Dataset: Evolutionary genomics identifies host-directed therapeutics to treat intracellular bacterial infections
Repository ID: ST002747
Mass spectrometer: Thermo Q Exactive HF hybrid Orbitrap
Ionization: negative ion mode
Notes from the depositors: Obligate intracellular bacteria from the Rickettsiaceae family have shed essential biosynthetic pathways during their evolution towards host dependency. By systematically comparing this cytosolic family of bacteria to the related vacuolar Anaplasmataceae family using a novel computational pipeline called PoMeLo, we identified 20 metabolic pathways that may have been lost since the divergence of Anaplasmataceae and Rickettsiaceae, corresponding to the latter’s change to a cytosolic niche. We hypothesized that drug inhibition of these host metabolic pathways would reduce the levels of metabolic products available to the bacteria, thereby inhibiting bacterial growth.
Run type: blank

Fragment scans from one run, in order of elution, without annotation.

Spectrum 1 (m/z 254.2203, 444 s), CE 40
254.2206|999
172.9293|90
81.6014|79
95.3960|74
251.8402|74
77.6347|71
70.4742|71
174.6508|63

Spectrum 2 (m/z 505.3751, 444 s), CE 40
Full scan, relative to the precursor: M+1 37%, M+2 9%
59.0125|999
301.7981|86
445.3514|56
372.8185|30

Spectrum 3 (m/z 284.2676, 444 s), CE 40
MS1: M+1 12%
284.2675|999
58.9683|36
280.9619|35
162.0327|33

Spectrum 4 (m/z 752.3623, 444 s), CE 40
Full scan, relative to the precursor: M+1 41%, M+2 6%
301.7751|999
602.8470|947
301.8080|886
257.9790|839
137.1730|823
330.3304|798
434.6513|788
115.0187|765

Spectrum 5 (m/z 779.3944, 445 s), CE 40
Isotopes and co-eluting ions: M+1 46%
61.9870|999
301.7911|214
534.3329|71
277.8512|68
193.7928|64
72.9869|61

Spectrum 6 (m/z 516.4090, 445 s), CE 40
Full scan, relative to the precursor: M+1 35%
395.3873|999
321.3955|202
341.4370|190
126.1060|186
95.2690|177
304.6421|171
183.3310|166
56.1540|151

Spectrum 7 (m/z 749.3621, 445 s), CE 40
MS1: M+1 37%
301.7826|999
597.5969|418
61.9872|412
637.9661|396
71.9648|312

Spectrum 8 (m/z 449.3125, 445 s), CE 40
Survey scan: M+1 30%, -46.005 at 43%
236.9477|999
261.3314|930

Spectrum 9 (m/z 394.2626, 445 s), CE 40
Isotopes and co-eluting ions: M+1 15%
61.9870|999
301.8089|261
59.0126|208
312.1706|201

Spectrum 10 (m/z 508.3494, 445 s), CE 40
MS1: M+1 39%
61.9872|999
301.7758|416
218.3306|202
65.7249|183
53.6236|175
55.1878|173
56.7275|172

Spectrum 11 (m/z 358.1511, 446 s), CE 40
59.0127|999
184.0424|716
301.7953|451
214.1246|357

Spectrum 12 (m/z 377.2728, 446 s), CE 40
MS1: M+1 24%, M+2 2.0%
301.7918|999
61.9870|339
258.2678|328
81.0953|303

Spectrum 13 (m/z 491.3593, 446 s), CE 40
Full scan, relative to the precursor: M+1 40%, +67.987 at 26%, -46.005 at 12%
301.7936|999
422.6715|432
423.0721|420
142.1608|364
398.4232|325

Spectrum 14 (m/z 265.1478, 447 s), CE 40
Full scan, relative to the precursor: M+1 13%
265.1476|999
96.9587|933
92.8862|39

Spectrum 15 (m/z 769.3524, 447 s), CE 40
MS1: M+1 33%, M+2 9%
61.9871|999
301.7715|68
301.8095|64
147.8258|36

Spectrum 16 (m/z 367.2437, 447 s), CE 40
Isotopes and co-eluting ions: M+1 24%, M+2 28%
301.7808|999
315.1031|994
284.8875|988
68.0190|894
250.8445|874

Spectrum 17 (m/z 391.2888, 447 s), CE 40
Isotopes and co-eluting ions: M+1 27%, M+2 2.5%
59.0126|999
301.7927|65

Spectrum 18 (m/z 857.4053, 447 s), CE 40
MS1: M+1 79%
61.9871|999
301.7976|190
790.7233|179
443.8727|153
150.1839|142
453.7694|133

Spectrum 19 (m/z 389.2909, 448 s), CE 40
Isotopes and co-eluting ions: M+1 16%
59.0126|999
301.7839|429
109.9313|329
321.3400|307
109.9764|274
53.8935|257

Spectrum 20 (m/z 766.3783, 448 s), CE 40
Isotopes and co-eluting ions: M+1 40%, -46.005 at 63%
59.0125|999
301.7928|704
124.8672|152
204.0167|141

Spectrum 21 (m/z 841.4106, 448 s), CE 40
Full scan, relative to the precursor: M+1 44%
61.9870|999
301.7857|384
793.8234|98
222.2756|89
297.8779|85
408.4073|84

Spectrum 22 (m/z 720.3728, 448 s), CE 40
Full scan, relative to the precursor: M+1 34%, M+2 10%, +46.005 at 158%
395.3886|999
720.3734|391
301.7920|114
63.8273|77
92.4428|74
65.8314|70
174.6515|69
145.5095|68
61.7538|68
454.5996|65

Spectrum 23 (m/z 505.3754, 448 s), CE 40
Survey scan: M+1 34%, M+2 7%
59.0125|999
445.3556|91
301.8054|81
260.2370|67
321.6618|63
446.3174|60
55.9013|58
179.1432|57
108.9987|53
368.9336|52

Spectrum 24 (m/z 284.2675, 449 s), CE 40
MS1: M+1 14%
284.2674|999
56.5335|54
177.6898|52
51.1469|46
188.8446|45
54.7925|44

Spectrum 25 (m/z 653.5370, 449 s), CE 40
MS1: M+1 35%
59.0126|999
301.8065|290
362.4461|230
386.6864|202

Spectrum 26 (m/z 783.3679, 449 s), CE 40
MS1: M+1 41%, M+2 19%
61.9872|999
395.3890|698
231.0077|516
453.8708|477
85.9583|401

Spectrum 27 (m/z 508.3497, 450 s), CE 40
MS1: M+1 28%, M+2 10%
61.9870|999
301.7922|439
216.5186|257
51.2829|239
269.4276|210
157.5504|202
107.4069|190
353.4448|182
56.9966|181

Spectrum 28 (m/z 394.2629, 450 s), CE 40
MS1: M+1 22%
61.9870|999
301.8043|316
301.7705|184
59.0309|146

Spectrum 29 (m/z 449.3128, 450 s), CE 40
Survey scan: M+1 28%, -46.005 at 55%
301.7919|999
424.0128|695
331.9473|662
71.9526|658

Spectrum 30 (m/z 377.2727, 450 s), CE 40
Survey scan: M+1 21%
301.8041|999
301.7723|551
166.3463|522
236.8298|500
179.2927|443
107.4531|417
55.3642|405

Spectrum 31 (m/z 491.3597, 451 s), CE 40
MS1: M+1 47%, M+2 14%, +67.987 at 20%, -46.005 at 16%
301.7997|999
443.2302|285
89.0344|276
187.7296|251
82.2001|242
88.4473|228

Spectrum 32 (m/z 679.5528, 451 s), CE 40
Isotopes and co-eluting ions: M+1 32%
59.0124|999
577.7441|497
511.4765|482
614.7411|470
360.8907|451
536.0508|450
126.1299|448
166.8136|437
288.2890|436

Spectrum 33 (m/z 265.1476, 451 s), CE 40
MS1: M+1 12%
265.1478|999
96.9588|988
102.9889|62
89.8663|60
228.2359|58
73.0859|55

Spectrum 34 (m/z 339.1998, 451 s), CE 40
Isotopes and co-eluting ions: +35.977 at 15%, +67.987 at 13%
339.1993|999
183.0117|439
163.9853|64
162.0968|64
55.0625|57

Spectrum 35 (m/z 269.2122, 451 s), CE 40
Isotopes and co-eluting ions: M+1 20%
269.2125|999
62.9629|319
59.0129|186
152.9129|170
52.9229|159

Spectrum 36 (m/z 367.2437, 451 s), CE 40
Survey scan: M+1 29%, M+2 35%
225.0867|999
332.7846|964
59.9151|926
202.9884|921
88.8888|858
104.0898|761

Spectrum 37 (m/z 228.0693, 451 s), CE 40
228.0691|999
156.0110|984
141.0000|309
92.0494|231
58.8990|109
105.9261|107

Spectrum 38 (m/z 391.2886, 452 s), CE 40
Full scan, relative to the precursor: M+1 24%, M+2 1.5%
59.0126|999

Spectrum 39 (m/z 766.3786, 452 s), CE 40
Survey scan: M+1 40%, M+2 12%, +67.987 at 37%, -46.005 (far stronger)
59.0125|999
301.7893|361
216.5637|187
153.2569|155
108.6640|153
128.3647|148
79.3720|142

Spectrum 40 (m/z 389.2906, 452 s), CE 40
59.0125|999
301.8020|391
81.0216|338
57.9434|323
364.3154|289
220.1222|268
